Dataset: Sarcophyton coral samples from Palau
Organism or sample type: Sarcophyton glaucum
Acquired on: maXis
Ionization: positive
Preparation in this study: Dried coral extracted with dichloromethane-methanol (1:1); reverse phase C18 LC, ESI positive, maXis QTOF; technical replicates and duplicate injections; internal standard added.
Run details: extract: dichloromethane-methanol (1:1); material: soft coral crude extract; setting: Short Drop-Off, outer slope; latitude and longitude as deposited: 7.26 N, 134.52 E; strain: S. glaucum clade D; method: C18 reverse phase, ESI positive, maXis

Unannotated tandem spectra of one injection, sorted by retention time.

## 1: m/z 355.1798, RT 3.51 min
{355.1792, 100}
{145.0795, 6}
{157.0811, 6}
{159.0979, 6}
{105.0437, 5}
{325.1691, 5}
{311.1526, 5}
{149.0736, 4}
{175.0908, 4}
{131.0647, 3}
{119.0604, 3}
{339.1816, 3}
{133.0775, 3}
{109.0400, 3}

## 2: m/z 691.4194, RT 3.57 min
{357.1952, 100}
{343.2155, 29}
{358.1992, 21}
{355.1794, 13}
{359.2071, 6}
{373.1909, 6}
{344.2194, 6}
{356.1838, 4}

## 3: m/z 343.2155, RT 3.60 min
{343.2158, 100}
{341.2021, 12}
{145.0806, 10}
{121.0773, 6}
{133.0779, 6}
{105.0427, 6}
{159.0965, 5}
{119.0616, 5}
{157.0809, 5}
{107.0591, 4}
{325.2018, 4}
{169.0809, 4}
{185.1149, 4}
{95.0589, 4}

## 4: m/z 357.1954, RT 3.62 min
{357.1957, 100}
{355.1795, 40}
{159.0975, 4}
{157.0793, 3}
{105.0435, 3}
{137.0376, 2}
{93.0423, 2}
{143.0626, 2}
{283.1507, 2}
{173.1132, 2}
{145.0789, 2}
{299.1469, 2}
{185.1130, 2}
{131.0631, 2}

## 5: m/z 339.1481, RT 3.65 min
{105.0436, 100}
{119.0611, 91}
{173.1125, 79}
{133.0794, 76}
{107.0607, 76}
{121.0765, 70}
{145.0791, 70}
{131.0618, 63}
{135.0588, 60}
{147.0938, 58}
{123.0575, 56}
{157.0825, 55}
{109.0404, 51}
{159.0958, 51}

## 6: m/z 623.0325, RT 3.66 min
{623.0317, 100}
{540.0048, 83}
{477.9861, 28}
{558.0150, 25}
{393.9644, 22}
{475.9886, 18}
{455.9831, 16}
{413.9708, 12}
{415.9665, 11}
{331.9449, 9}
{541.0070, 9}
{351.9525, 7}
{289.9330, 4}
{373.9576, 4}

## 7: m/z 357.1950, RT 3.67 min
{357.1948, 100}
{355.1786, 44}
{133.0778, 5}
{145.0803, 5}
{339.1835, 4}
{157.0811, 4}
{159.0971, 3}
{105.0445, 3}
{143.0659, 3}
{147.0929, 3}
{283.1574, 3}
{175.0931, 3}
{299.1508, 2}
{161.0757, 2}

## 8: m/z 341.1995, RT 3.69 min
{341.1996, 100}
{339.1845, 30}
{143.0621, 26}
{135.0582, 22}
{159.0959, 18}
{240.2146, 17}
{169.0788, 16}
{109.0386, 14}
{93.0416, 14}
{133.0767, 14}
{107.0589, 13}
{325.2070, 13}
{131.0601, 13}
{339.1469, 13}

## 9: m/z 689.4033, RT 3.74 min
{357.1951, 100}
{355.1798, 49}
{358.1986, 21}
{353.1644, 17}
{311.1518, 14}
{359.2093, 11}
{356.1832, 10}
{371.2118, 7}
{354.1671, 6}
{343.2152, 6}
{339.1837, 5}
{371.1754, 5}
{373.1917, 5}
{341.1994, 4}

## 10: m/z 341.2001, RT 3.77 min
{341.1982, 100}
{339.1827, 22}
{133.0790, 13}
{173.1133, 11}
{121.0769, 10}
{157.0803, 10}
{107.0604, 9}
{145.0785, 9}
{131.0617, 8}
{183.0968, 8}
{147.0953, 8}
{119.0578, 7}
{171.0989, 7}
{91.0262, 7}

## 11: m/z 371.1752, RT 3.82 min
{325.1311, 100}
{371.1761, 46}
{355.1785, 28}
{369.1930, 21}
{339.1478, 20}
{177.0712, 17}
{105.0434, 13}
{145.0791, 13}
{91.0260, 12}
{311.1500, 12}
{133.0783, 11}
{188.0276, 11}
{216.0587, 10}
{157.0804, 10}

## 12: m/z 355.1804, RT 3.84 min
{355.1793, 100}
{163.1165, 9}
{105.0429, 7}
{119.0605, 7}
{353.1639, 6}
{157.0795, 6}
{339.1842, 6}
{145.0795, 5}
{131.0618, 5}
{325.1676, 5}
{161.0754, 5}
{159.0963, 4}
{93.0419, 4}
{107.0593, 4}

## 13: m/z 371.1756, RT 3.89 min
{339.1463, 100}
{325.1311, 62}
{257.0650, 43}
{188.0257, 28}
{311.1518, 27}
{202.0418, 25}
{245.0640, 19}
{340.1526, 17}
{371.1774, 16}
{353.1635, 11}
{326.1337, 10}
{145.0784, 8}
{159.0202, 7}
{329.1646, 6}

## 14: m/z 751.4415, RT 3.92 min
{387.2074, 100}
{388.2110, 24}
{285.1707, 13}
{389.2163, 4}

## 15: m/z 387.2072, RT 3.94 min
{387.2074, 100}
{285.1706, 75}
{124.9967, 28}
{286.1736, 12}
{327.1840, 6}
{385.1915, 5}
{287.1760, 3}

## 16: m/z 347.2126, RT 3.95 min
{131.0620, 100}
{119.0607, 86}
{105.0435, 67}
{157.0805, 66}
{143.0631, 63}
{145.0799, 61}
{159.0959, 55}
{169.0810, 54}
{133.0784, 50}
{183.0976, 46}
{171.0980, 45}
{121.0771, 44}
{107.0597, 43}
{135.0574, 39}

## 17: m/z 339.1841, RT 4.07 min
{339.1846, 100}
{105.0433, 17}
{119.0605, 12}
{159.0955, 12}
{121.0766, 11}
{147.0951, 9}
{107.0596, 9}
{93.0427, 8}
{143.0631, 7}
{131.0620, 7}
{145.0788, 6}
{173.1142, 6}
{133.0783, 6}
{157.0794, 5}

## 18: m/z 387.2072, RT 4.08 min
{387.2071, 100}
{285.1705, 95}
{124.9969, 23}
{286.1738, 14}
{327.1859, 4}

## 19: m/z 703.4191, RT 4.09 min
{387.2079, 100}
{343.2156, 76}
{285.1713, 18}
{388.2107, 15}
{341.2003, 14}
{357.1958, 12}
{355.1797, 12}
{371.1761, 10}
{344.2193, 9}
{354.1719, 5}
{339.1835, 4}

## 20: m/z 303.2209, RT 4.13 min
{175.0925, 100}
{149.0748, 96}
{107.0595, 92}
{119.0610, 81}
{145.0791, 81}
{121.0767, 80}
{163.0910, 80}
{105.0434, 79}
{159.0960, 77}
{157.0801, 61}
{131.0621, 60}
{133.0786, 60}
{135.0938, 50}
{93.0420, 49}

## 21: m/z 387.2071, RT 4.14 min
{387.2068, 100}
{285.1712, 44}
{124.9971, 18}
{385.1913, 8}
{286.1750, 5}
{355.1797, 4}
{327.1845, 4}
{370.2043, 4}
{273.1338, 2}
{203.0868, 2}

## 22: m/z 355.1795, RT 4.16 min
{355.1795, 100}
{241.1060, 11}
{145.0780, 9}
{337.1685, 8}
{353.1680, 8}
{157.0805, 8}
{105.0441, 7}
{119.0612, 6}
{339.1841, 5}
{107.0578, 5}
{143.0641, 5}
{117.0450, 5}
{95.0209, 5}
{109.0736, 5}

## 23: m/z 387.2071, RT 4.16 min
{387.2070, 100}
{285.1707, 50}
{124.9969, 15}
{385.1898, 7}
{286.1736, 6}
{355.1779, 4}
{385.1583, 3}
{370.2057, 3}
{203.0871, 2}

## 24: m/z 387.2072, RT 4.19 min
{387.2066, 100}
{285.1710, 46}
{124.9963, 16}
{385.1891, 8}
{286.1759, 5}
{385.2236, 4}
{357.1979, 2}
{327.1831, 2}

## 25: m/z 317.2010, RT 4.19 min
{145.0794, 100}
{133.0785, 96}
{119.0610, 91}
{105.0436, 87}
{157.0810, 71}
{149.0747, 68}
{121.0768, 67}
{159.0965, 66}
{161.0754, 66}
{107.0594, 65}
{131.0622, 64}
{177.0725, 56}
{93.0424, 52}
{143.0633, 44}

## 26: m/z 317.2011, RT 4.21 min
{119.0612, 100}
{133.0782, 93}
{145.0797, 80}
{105.0436, 76}
{107.0597, 73}
{149.0746, 73}
{143.0630, 68}
{131.0625, 64}
{161.0760, 64}
{121.0770, 61}
{159.0968, 61}
{157.0803, 61}
{171.0969, 54}
{93.0424, 48}

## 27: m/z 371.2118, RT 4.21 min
{371.2116, 100}
{369.1941, 1}
{157.0811, 1}
{145.0793, 1}
{93.0421, 1}
{107.0596, 1}
{215.0511, 1}
{105.0443, 1}
{311.1888, 1}
{303.1505, 1}

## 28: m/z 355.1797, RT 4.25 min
{355.1798, 100}
{173.0385, 20}
{241.1066, 18}
{353.1616, 10}
{213.0728, 10}
{156.0154, 10}
{187.0550, 10}
{105.0438, 9}
{285.1731, 9}
{130.9794, 8}
{256.0917, 7}
{339.1835, 7}
{145.0784, 7}
{119.0627, 6}

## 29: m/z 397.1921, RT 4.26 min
{397.1918, 100}
{337.1679, 53}
{165.0346, 41}
{167.0503, 22}
{355.1799, 15}
{338.1715, 10}
{339.1816, 6}
{351.1644, 5}
{357.1945, 4}
{166.0388, 4}
{256.0932, 4}
{356.1830, 4}
{168.0532, 3}
{309.1366, 3}

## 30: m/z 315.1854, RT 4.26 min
{145.0795, 100}
{119.0607, 98}
{105.0439, 89}
{107.0598, 77}
{157.0805, 75}
{133.0782, 75}
{131.0624, 70}
{171.0975, 66}
{143.0636, 64}
{169.0818, 60}
{183.0990, 54}
{93.0421, 51}
{161.0756, 51}
{159.0957, 49}

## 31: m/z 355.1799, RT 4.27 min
{355.1800, 100}
{173.0379, 17}
{323.1518, 15}
{145.0795, 14}
{353.1644, 14}
{133.0785, 10}
{213.0739, 10}
{256.0935, 10}
{161.0734, 8}
{131.0612, 8}
{134.0102, 8}
{197.1178, 7}
{339.1762, 7}
{241.1058, 7}

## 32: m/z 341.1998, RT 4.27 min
{341.1994, 100}
{339.1847, 10}
{161.0749, 7}
{149.0744, 7}
{145.0795, 5}
{157.0800, 5}
{105.0435, 5}
{131.0630, 4}
{143.0640, 3}
{175.0920, 3}
{159.0946, 3}
{135.0583, 3}
{107.0595, 3}
{284.1641, 3}

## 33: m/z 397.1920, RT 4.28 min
{397.1910, 100}
{337.1688, 63}
{355.1783, 14}
{165.0349, 12}
{338.1729, 12}
{167.0503, 8}
{339.1815, 6}
{119.0618, 4}
{133.0785, 4}
{145.0797, 3}
{121.0767, 3}
{147.0939, 3}
{105.0443, 3}
{356.1793, 3}

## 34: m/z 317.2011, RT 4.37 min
{105.0439, 100}
{145.0792, 100}
{133.0774, 97}
{107.0594, 96}
{119.0608, 95}
{157.0802, 90}
{161.0758, 76}
{131.0624, 73}
{171.0966, 71}
{159.0964, 70}
{143.0632, 68}
{121.0768, 66}
{173.1129, 62}
{183.0986, 61}

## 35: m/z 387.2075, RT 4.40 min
{341.1629, 100}
{385.2289, 66}
{387.2061, 39}
{355.1789, 36}
{341.1967, 20}
{327.1825, 19}
{342.1680, 16}
{283.1557, 14}
{370.2029, 10}
{356.1801, 10}
{275.1145, 10}
{271.1182, 9}
{119.0611, 9}
{107.0606, 8}

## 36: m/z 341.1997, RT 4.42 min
{341.1988, 100}
{339.1839, 27}
{143.0633, 12}
{119.0618, 12}
{159.0971, 11}
{107.0594, 11}
{157.0806, 10}
{133.0777, 10}
{121.0773, 7}
{171.0969, 7}
{149.0744, 7}
{131.0621, 7}
{161.0754, 7}
{147.0951, 6}

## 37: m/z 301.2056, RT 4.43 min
{175.0921, 100}
{149.0746, 90}
{145.0795, 85}
{105.0436, 76}
{119.0611, 76}
{107.0598, 75}
{163.0916, 74}
{121.0770, 72}
{157.0805, 62}
{133.0781, 62}
{93.0424, 61}
{161.0759, 58}
{147.0952, 56}
{159.0961, 55}

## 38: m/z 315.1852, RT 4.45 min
{105.0436, 100}
{145.0788, 98}
{133.0779, 94}
{119.0606, 91}
{107.0590, 81}
{159.0959, 81}
{131.0623, 76}
{121.0772, 76}
{171.0975, 76}
{93.0427, 71}
{177.0722, 71}
{149.0746, 68}
{157.0800, 67}
{91.0266, 66}

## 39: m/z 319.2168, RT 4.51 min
{145.0795, 100}
{119.0611, 95}
{133.0781, 86}
{159.0961, 83}
{105.0437, 82}
{147.0950, 79}
{107.0594, 75}
{171.0976, 74}
{157.0806, 71}
{131.0618, 63}
{227.1641, 61}
{121.0768, 59}
{93.0424, 54}
{173.1130, 49}

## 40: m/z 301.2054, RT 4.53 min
{175.0923, 100}
{149.0747, 55}
{145.0793, 53}
{119.0610, 47}
{121.0768, 45}
{105.0436, 41}
{157.0802, 40}
{107.0593, 39}
{161.0758, 38}
{133.0780, 37}
{255.1965, 36}
{159.0963, 35}
{93.0423, 33}
{163.0915, 30}

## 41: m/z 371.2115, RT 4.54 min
{371.2107, 100}
{369.1960, 46}
{105.0430, 18}
{159.0965, 13}
{145.0816, 11}
{133.0786, 9}
{171.0981, 9}
{183.0999, 8}
{107.0604, 8}
{93.0419, 7}
{156.0731, 7}
{147.0929, 7}
{143.0635, 7}
{95.0586, 6}

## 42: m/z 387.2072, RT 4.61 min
{341.2000, 100}
{327.1830, 32}
{342.2031, 20}
{283.1550, 11}
{370.2022, 9}
{387.2067, 9}
{369.1977, 9}
{275.1130, 9}
{355.1811, 6}
{219.0833, 6}
{328.1868, 6}
{385.2269, 5}
{311.1876, 5}
{189.0715, 5}

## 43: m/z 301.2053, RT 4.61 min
{175.0925, 100}
{145.0793, 74}
{159.0966, 68}
{119.0611, 65}
{107.0595, 59}
{105.0439, 55}
{171.0972, 52}
{227.1641, 52}
{133.0780, 51}
{149.0745, 51}
{121.0768, 47}
{157.0803, 46}
{161.0754, 42}
{131.0622, 41}

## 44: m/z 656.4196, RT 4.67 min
{341.2002, 100}
{342.2034, 16}
{337.1688, 12}
{339.1845, 10}
{393.1886, 9}
{375.1770, 5}
{331.1852, 5}

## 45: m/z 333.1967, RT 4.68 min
{165.0710, 100}
{203.0902, 31}
{149.0744, 16}
{189.0731, 13}
{177.0722, 12}
{137.0734, 12}
{166.0744, 9}
{107.0597, 9}
{119.0610, 8}
{145.0799, 8}
{205.1056, 8}
{105.0440, 7}
{191.0890, 7}
{133.0777, 7}

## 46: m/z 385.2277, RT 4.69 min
{107.0595, 100}
{325.2036, 87}
{159.0962, 51}
{383.2124, 44}
{385.2284, 41}
{133.0782, 38}
{105.0440, 37}
{79.0246, 36}
{119.0612, 35}
{93.0418, 31}
{157.0798, 30}
{147.0955, 30}
{145.0792, 29}
{131.0620, 24}

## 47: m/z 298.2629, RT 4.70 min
{145.0794, 100}
{165.0707, 96}
{119.0611, 94}
{280.2530, 85}
{105.0437, 78}
{157.0808, 76}
{227.1647, 74}
{107.0592, 72}
{171.0977, 66}
{159.0961, 60}
{133.0781, 57}
{131.0620, 54}
{185.1143, 53}
{173.1131, 52}

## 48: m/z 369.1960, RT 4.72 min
{369.1956, 100}
{119.0631, 11}
{105.0429, 11}
{145.0829, 10}
{131.0618, 8}
{133.0779, 7}
{171.0973, 7}
{187.0933, 7}
{107.0597, 7}
{147.0967, 7}
{157.0800, 7}
{159.0960, 6}
{121.0778, 6}
{161.0753, 6}

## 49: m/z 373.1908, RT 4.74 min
{371.2106, 100}
{373.1909, 72}
{119.0604, 13}
{121.0773, 12}
{105.0428, 10}
{157.0792, 8}
{145.0807, 8}
{197.1144, 7}
{131.0621, 7}
{149.0741, 6}
{177.0723, 6}
{183.0979, 6}
{315.1837, 6}
{159.0952, 6}

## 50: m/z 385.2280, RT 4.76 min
{325.2040, 100}
{107.0597, 66}
{385.2276, 33}
{159.0964, 23}
{133.0780, 19}
{326.2077, 18}
{79.0247, 16}
{145.0792, 15}
{105.0436, 14}
{119.0611, 13}
{147.0954, 13}
{173.1130, 12}
{121.0769, 12}
{93.0424, 11}

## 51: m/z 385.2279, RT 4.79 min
{325.2042, 100}
{107.0598, 71}
{385.2278, 42}
{159.0963, 27}
{133.0781, 24}
{79.0247, 19}
{119.0611, 18}
{326.2072, 16}
{145.0793, 16}
{105.0440, 16}
{147.0956, 16}
{93.0426, 16}
{173.1131, 13}
{121.0776, 12}

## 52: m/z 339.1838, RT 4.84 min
{339.1839, 100}
{119.0621, 2}
{157.0794, 1}
{159.0945, 1}
{131.0609, 1}
{173.1111, 1}
{105.0432, 1}
{145.0762, 1}
{91.0259, 1}
{183.0973, 1}
{147.0568, 1}
{271.1919, 1}
{81.0402, 1}
{107.0253, 1}

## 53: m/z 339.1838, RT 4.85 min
{339.1839, 100}
{131.0635, 2}
{79.0237, 2}
{81.0413, 2}
{149.0746, 1}
{133.0789, 1}
{147.0589, 1}
{145.0777, 1}
{171.0990, 1}
{95.0598, 1}
{117.0447, 1}
{121.0405, 1}
{109.0780, 1}
{119.0610, 1}

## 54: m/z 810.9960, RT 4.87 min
{652.3894, 100}
{652.8911, 91}
{653.3928, 49}
{494.2842, 41}
{495.2901, 35}
{494.7852, 27}
{373.1616, 25}
{671.3635, 25}
{503.2887, 19}
{495.7927, 19}
{653.8945, 17}
{337.1836, 17}
{299.1906, 15}
{317.2018, 14}

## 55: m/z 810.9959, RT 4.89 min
{652.3894, 100}
{652.8916, 89}
{653.3925, 50}
{494.2837, 49}
{495.2901, 40}
{494.7851, 33}
{671.3625, 27}
{373.1612, 24}
{503.2882, 23}
{495.7924, 19}
{653.8931, 17}
{299.1904, 16}
{317.2018, 14}
{336.1761, 14}

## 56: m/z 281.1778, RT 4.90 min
{281.1782, 100}
{239.1290, 57}
{169.0826, 54}
{197.1164, 51}
{225.1117, 49}
{105.0441, 46}
{145.0785, 42}
{211.0955, 41}
{253.1800, 40}
{183.0967, 37}
{155.0655, 36}
{221.1170, 36}
{157.0805, 35}
{119.0610, 33}

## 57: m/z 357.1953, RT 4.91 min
{355.1791, 100}
{357.1928, 81}
{145.0785, 54}
{107.0594, 40}
{355.2119, 39}
{143.0632, 36}
{161.0759, 34}
{131.0613, 33}
{105.0430, 29}
{159.0971, 27}
{329.1723, 27}
{121.0762, 24}
{157.0812, 23}
{135.0569, 23}

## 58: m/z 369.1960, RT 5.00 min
{369.1960, 100}
{159.0945, 2}
{309.1725, 2}
{119.0626, 2}
{145.0798, 2}
{173.1124, 2}
{107.0591, 1}
{135.0960, 1}
{133.0758, 1}
{143.0638, 1}
{165.0711, 1}
{131.0642, 1}
{121.0402, 1}
{179.0484, 1}

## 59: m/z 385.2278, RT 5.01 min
{385.2273, 100}
{325.2040, 35}
{383.2116, 8}
{326.2066, 6}
{341.1687, 5}
{159.0960, 4}
{147.0946, 3}
{131.0623, 3}
{105.0441, 3}
{107.0608, 3}
{327.2136, 3}
{323.1617, 3}
{133.0787, 3}
{135.0934, 2}

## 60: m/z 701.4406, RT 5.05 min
{385.2281, 100}
{339.1842, 42}
{387.2077, 24}
{386.2317, 24}
{340.1877, 10}
{325.2046, 6}
{388.2115, 5}
{383.2125, 4}

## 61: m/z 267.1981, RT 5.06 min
{267.1973, 100}
{211.1325, 90}
{183.0979, 61}
{197.1147, 58}
{169.0811, 57}
{171.0975, 53}
{157.0807, 48}
{143.0633, 45}
{145.0786, 45}
{105.0430, 40}
{185.1131, 38}
{155.0647, 37}
{225.1482, 35}
{159.0963, 30}

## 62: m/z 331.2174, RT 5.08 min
{243.1608, 100}
{145.0793, 94}
{225.1488, 94}
{159.0961, 92}
{183.0989, 83}
{157.0804, 81}
{133.0778, 79}
{119.0609, 77}
{171.0974, 70}
{253.1814, 68}
{169.0819, 65}
{107.0598, 63}
{131.0626, 63}
{105.0436, 62}

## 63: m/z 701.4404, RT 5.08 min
{385.2280, 100}
{387.2072, 45}
{339.1843, 41}
{386.2318, 24}
{371.2119, 18}
{383.2124, 14}
{340.1871, 9}
{388.2109, 8}
{325.2044, 7}

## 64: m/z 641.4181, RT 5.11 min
{325.2042, 100}
{339.1838, 33}
{326.2070, 19}
{327.2183, 8}
{340.1881, 8}
{341.1987, 4}

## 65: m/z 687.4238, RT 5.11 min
{371.2119, 100}
{369.1964, 32}
{372.2157, 23}
{385.2287, 21}
{339.1845, 19}
{325.2049, 16}
{373.2248, 9}
{370.1985, 8}
{373.1934, 8}
{341.1982, 5}
{386.2340, 5}

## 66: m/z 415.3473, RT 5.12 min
{115.0615, 100}
{116.0457, 38}
{70.0343, 18}
{380.3099, 14}
{379.3236, 13}
{398.3219, 12}
{133.0744, 10}
{397.3365, 10}
{361.3129, 9}
{141.0434, 8}
{415.3471, 8}
{158.0606, 7}
{113.0455, 4}

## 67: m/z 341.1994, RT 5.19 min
{341.1995, 100}
{339.1826, 12}
{283.1936, 10}
{159.0593, 8}
{145.0780, 8}
{119.0611, 6}
{131.0636, 5}
{133.0782, 5}
{107.0590, 4}
{183.0984, 4}
{169.0828, 4}
{105.0459, 4}
{173.1130, 4}
{143.0628, 4}

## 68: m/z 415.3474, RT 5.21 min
{115.0615, 100}
{116.0459, 41}
{70.0345, 22}
{379.3239, 11}
{133.0740, 10}
{398.3225, 9}
{380.3106, 8}
{141.0435, 7}
{361.3167, 7}
{399.3241, 7}
{415.3469, 6}
{116.0653, 6}
{158.0601, 6}
{397.3362, 5}

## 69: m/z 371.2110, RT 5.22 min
{371.2114, 100}
{369.1955, 99}
{107.0574, 9}
{79.0239, 7}
{93.0436, 7}
{159.0982, 7}
{149.0745, 7}
{171.0967, 7}
{145.0779, 6}
{131.0625, 6}
{201.1476, 6}
{147.0952, 6}
{311.1912, 5}
{313.1663, 5}

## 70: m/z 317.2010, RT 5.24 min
{133.0781, 100}
{145.0791, 99}
{119.0613, 98}
{105.0437, 97}
{107.0597, 86}
{159.0966, 81}
{161.0756, 70}
{131.0625, 70}
{93.0423, 58}
{157.0800, 58}
{171.0970, 58}
{173.1127, 53}
{121.0769, 51}
{143.0628, 49}

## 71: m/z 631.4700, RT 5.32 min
{327.2200, 100}
{328.2234, 24}
{311.1879, 12}
{325.2040, 6}
{312.1916, 4}

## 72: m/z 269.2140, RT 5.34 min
{269.2137, 100}
{145.0790, 75}
{159.0962, 75}
{199.1309, 67}
{157.0806, 66}
{171.0973, 60}
{185.1146, 52}
{213.1481, 52}
{173.1128, 48}
{119.0611, 47}
{147.0945, 47}
{105.0437, 42}
{133.0782, 32}
{131.0615, 32}

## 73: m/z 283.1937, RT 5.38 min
{159.0963, 100}
{119.0619, 96}
{145.0796, 88}
{131.0625, 85}
{105.0436, 83}
{157.0800, 82}
{171.0977, 74}
{133.0781, 66}
{183.0985, 66}
{143.0636, 65}
{107.0598, 64}
{185.1141, 61}
{169.0816, 59}
{225.1468, 59}

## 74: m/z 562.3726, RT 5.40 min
{562.3723, 100}
{104.0808, 50}
{132.0787, 17}
{105.0838, 3}

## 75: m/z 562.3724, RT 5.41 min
{562.3723, 100}
{104.0807, 69}
{132.0787, 24}
{105.0842, 4}

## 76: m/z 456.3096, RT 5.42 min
{332.2853, 100}
{168.0491, 29}
{333.2888, 25}
{196.1524, 20}
{208.1531, 18}
{264.2194, 16}
{123.0925, 11}
{276.2198, 7}
{95.0582, 6}
{250.2028, 5}
{81.0404, 5}
{109.0754, 5}

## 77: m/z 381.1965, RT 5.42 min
{321.1725, 100}
{339.1839, 36}
{322.1754, 17}
{381.1960, 13}
{133.0777, 11}
{107.0592, 10}
{119.0611, 9}
{159.0954, 8}
{147.0944, 8}
{157.0815, 8}
{145.0792, 8}
{323.1874, 8}
{253.1815, 7}
{169.0830, 7}

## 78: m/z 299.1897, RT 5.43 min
{105.0438, 100}
{119.0611, 89}
{145.0792, 69}
{157.0803, 58}
{133.0779, 56}
{147.0949, 55}
{159.0961, 51}
{107.0596, 50}
{143.0633, 48}
{131.0623, 47}
{169.0811, 46}
{197.1151, 42}
{173.1135, 41}
{171.0975, 39}

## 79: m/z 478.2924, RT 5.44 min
{478.2916, 100}
{354.2684, 86}
{403.2449, 28}
{355.2717, 22}
{404.2518, 18}
{218.1361, 16}
{416.2541, 12}
{352.2536, 9}
{146.9868, 7}
{476.2746, 7}
{136.0504, 6}
{150.0679, 5}
{219.1420, 5}
{405.2521, 5}

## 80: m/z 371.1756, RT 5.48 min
{371.1750, 100}
{369.1971, 36}
{299.1502, 15}
{93.0420, 4}
{313.2024, 4}
{159.0951, 4}
{161.0758, 4}
{124.0621, 3}
{157.0792, 3}
{147.0922, 3}
{195.0973, 3}
{145.0787, 3}
{143.0625, 3}
{187.1275, 2}

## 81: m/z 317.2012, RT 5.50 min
{161.0760, 100}
{133.0780, 91}
{105.0435, 83}
{119.0610, 80}
{145.0793, 78}
{107.0596, 69}
{159.0962, 63}
{131.0621, 52}
{93.0420, 50}
{175.0922, 50}
{157.0799, 50}
{143.0637, 46}
{147.0953, 46}
{173.1135, 43}

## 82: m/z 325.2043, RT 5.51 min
{325.2034, 100}
{323.1862, 86}
{145.0798, 40}
{107.0595, 31}
{159.0972, 22}
{133.0789, 21}
{171.0980, 21}
{213.1454, 21}
{131.0612, 19}
{91.0274, 19}
{119.0606, 19}
{81.0406, 16}
{286.2443, 16}
{143.0616, 15}

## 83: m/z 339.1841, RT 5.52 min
{339.1836, 100}
{189.1461, 6}
{147.0967, 5}
{159.0965, 4}
{131.0625, 4}
{81.0399, 4}
{105.0430, 4}
{157.0807, 4}
{107.0592, 4}
{133.0802, 4}
{119.0621, 4}
{95.0579, 4}
{145.0797, 4}
{149.0734, 3}

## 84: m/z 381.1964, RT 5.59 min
{381.1962, 100}
{321.1723, 55}
{339.1836, 27}
{322.1761, 8}
{340.1880, 8}
{145.0791, 3}
{323.1858, 3}
{357.1927, 2}

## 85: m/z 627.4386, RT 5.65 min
{325.2042, 100}
{326.2076, 23}
{322.1957, 12}
{327.2180, 6}
{322.6975, 5}

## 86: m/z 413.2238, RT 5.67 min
{353.1999, 100}
{413.2222, 50}
{355.2154, 42}
{354.2050, 21}
{133.0781, 14}
{107.0594, 11}
{331.1824, 11}
{159.0962, 10}
{121.0772, 9}
{157.0820, 9}
{105.0437, 8}
{119.0585, 7}
{356.2202, 7}
{145.0786, 7}

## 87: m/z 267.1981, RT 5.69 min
{267.1984, 100}
{211.1322, 59}
{197.1154, 56}
{183.0974, 55}
{169.0810, 54}
{157.0801, 51}
{171.0965, 41}
{159.0968, 36}
{119.0616, 33}
{145.0796, 32}
{155.0649, 31}
{199.1309, 30}
{225.1472, 22}
{143.0645, 22}

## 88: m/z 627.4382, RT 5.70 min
{325.2044, 100}
{326.2076, 20}
{327.2177, 15}
{624.0342, 9}
{323.1895, 7}

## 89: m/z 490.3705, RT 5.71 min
{490.3706, 100}
{104.0806, 57}
{132.0790, 20}
{105.0840, 3}
{488.2759, 2}

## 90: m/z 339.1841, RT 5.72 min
{339.1855, 100}
{159.0969, 21}
{119.0614, 21}
{133.0783, 18}
{180.0784, 18}
{143.0634, 18}
{189.0868, 18}
{147.0926, 18}
{81.0388, 14}
{157.0805, 13}
{175.0927, 13}
{337.1608, 12}
{121.0789, 12}
{131.0621, 12}

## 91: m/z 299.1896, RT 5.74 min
{145.0788, 100}
{119.0611, 90}
{107.0592, 81}
{159.0964, 69}
{105.0438, 66}
{175.0925, 61}
{133.0783, 58}
{163.0918, 54}
{147.0947, 54}
{81.0410, 53}
{93.0423, 52}
{171.0971, 49}
{149.0739, 49}
{143.0632, 49}
